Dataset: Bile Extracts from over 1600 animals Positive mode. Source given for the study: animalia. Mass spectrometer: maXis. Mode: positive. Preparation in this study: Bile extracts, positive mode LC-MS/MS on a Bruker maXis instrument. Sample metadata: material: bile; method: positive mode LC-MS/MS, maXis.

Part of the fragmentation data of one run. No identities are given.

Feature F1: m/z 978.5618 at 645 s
- tall (above 50% of base peak): 808.572
- medium (10-50%): 749.504,782.559,808.468,809.576,810.573,810.598,876.565,877.560
- short (below 10%): 783.565

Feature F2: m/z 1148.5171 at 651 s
- tall (above 50% of base peak): 808.584
- medium (10-50%): 184.075,541.112,542.113,809.586,810.590,876.573,1077.251,1078.268,1079.241

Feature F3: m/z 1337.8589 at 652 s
- tall (above 50% of base peak): 808.574,809.581
- medium (10-50%): 810.589,876.560,877.576
- short (below 10%): 782.553,783.550,808.396,834.599,878.561

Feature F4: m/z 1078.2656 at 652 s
- tall (above 50% of base peak): 808.582,1078.265
- medium (10-50%): 146.984,625.511,749.515,809.583,810.591,876.572
- short (below 10%): 355.062,750.501

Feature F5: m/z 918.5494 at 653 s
- tall (above 50% of base peak): 146.984,782.566
- medium (10-50%): 577.503,599.494,600.500,723.487,724.502,783.573,850.673,851.677

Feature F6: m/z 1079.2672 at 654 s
- tall (above 50% of base peak): 808.582
- medium (10-50%): 625.513,749.508,809.584,1077.273,1079.264
- short (below 10%): 146.982,750.503,810.565,810.602

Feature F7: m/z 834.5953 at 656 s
- tall (above 50% of base peak): 146.983,651.529
- medium (10-50%): 184.075,629.547,649.514,650.520,652.535,775.524,776.527,834.599

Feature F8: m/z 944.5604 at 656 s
- tall (above 50% of base peak): 808.580
- medium (10-50%): 146.983,603.534,625.518,626.514,749.512,750.510,809.586,810.592
- short (below 10%): 604.535

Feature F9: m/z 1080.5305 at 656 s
- tall (above 50% of base peak): 808.583
- medium (10-50%): 146.980,625.524,749.503,750.513,809.583,1077.262,1078.269
- short (below 10%): 810.605,1077.210

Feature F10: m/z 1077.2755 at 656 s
- tall (above 50% of base peak): 808.582
- medium (10-50%): 625.517,749.499,809.580,810.585,1077.282
- short (below 10%): 146.982,750.473,782.571,808.401

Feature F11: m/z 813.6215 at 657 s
- tall (above 50% of base peak): 184.074
- medium (10-50%): 146.983,626.516,627.522,750.516,809.578,810.589
- short (below 10%): 185.075,604.534,751.510

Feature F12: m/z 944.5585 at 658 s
- tall (above 50% of base peak): 808.582
- medium (10-50%): 146.983,625.518,626.522,749.508,750.510,809.587,810.588
- short (below 10%): 603.527,808.453

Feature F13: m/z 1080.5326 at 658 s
- tall (above 50% of base peak): 808.580,809.583
- medium (10-50%): 876.571,877.581,1077.275,1078.272
- short (below 10%): 749.512,810.587,811.590,1077.183

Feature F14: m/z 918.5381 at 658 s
- tall (above 50% of base peak): 146.984,782.559
- medium (10-50%): 599.500,600.497,723.480,724.484,783.553,784.584,850.674,851.686

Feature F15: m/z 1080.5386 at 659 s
- tall (above 50% of base peak): 808.589
- medium (10-50%): 146.984,625.522,749.518,750.517,809.597,810.582
- short (below 10%): 626.511,1077.275,1078.281

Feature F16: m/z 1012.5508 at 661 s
- tall (above 50% of base peak): 808.588
- medium (10-50%): 146.981,625.522,749.515,750.513,809.592
- short (below 10%): 626.529,810.578,810.602,876.584

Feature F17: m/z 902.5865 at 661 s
- tall (above 50% of base peak): 146.984,651.533,834.608
- medium (10-50%): 184.063,649.518,652.536,775.537,776.529,832.592,835.604

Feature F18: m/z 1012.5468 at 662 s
- tall (above 50% of base peak): 808.578,809.583
- medium (10-50%): 146.983,625.508,626.519,749.506,750.513,810.587
- short (below 10%): 808.453,876.555

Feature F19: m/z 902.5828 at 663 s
- tall (above 50% of base peak): 146.982,775.520,834.595
- medium (10-50%): 649.502,651.478,651.542,776.519,832.554,833.579,835.613

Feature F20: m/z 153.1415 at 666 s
- tall (above 50% of base peak): 153.140
- medium (10-50%): 125.111
- short (below 10%): 96.077,98.090,123.095,137.113,138.116

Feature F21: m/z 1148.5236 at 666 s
- tall (above 50% of base peak): 808.580,809.583
- medium (10-50%): 749.510,782.567,810.593,876.493,876.564,877.586,944.562
- short (below 10%): 878.519

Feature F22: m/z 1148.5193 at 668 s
- tall (above 50% of base peak): 808.592,809.579
- medium (10-50%): 749.515,810.587,876.562
- short (below 10%): 146.989,184.079,625.525,750.503,877.584

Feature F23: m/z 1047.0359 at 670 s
- tall (above 50% of base peak): 808.578
- medium (10-50%): 809.576,810.590,876.565
- short (below 10%): 749.527,782.550,809.514,811.590,834.530,846.603

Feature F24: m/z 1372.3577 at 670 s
- tall (above 50% of base peak): 808.580
- medium (10-50%): 782.544,808.441,809.586,810.548,834.611,876.476,876.582,877.565
- short (below 10%): 810.604

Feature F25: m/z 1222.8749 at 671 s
- tall (above 50% of base peak): 808.582,809.587
- medium (10-50%): 782.566,783.483,783.585,810.572,860.613,876.582
- short (below 10%): 783.530,796.565

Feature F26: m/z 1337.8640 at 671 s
- tall (above 50% of base peak): 808.580,809.580
- medium (10-50%): 782.574,810.595,834.591,876.580
- short (below 10%): 749.484,808.477,877.523,877.578

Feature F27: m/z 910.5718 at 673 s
- tall (above 50% of base peak): 808.585,809.594
- medium (10-50%): 749.513,783.583,808.512,810.599
- short (below 10%): 750.498,782.565,876.526,877.495

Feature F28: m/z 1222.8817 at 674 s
- tall (above 50% of base peak): 782.551,808.582
- medium (10-50%): 783.541,783.587,808.463,809.589,810.579,810.608,850.559,876.587

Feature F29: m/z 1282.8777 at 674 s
- tall (above 50% of base peak): 808.581
- medium (10-50%): 782.567,809.478,809.571,810.601,834.584,876.547,876.586
- short (below 10%): 808.380,877.575

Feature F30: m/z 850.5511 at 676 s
- tall (above 50% of base peak): 146.985,599.494,782.565,783.568
- medium (10-50%): 577.515,578.514,600.489,600.510,723.490,724.491
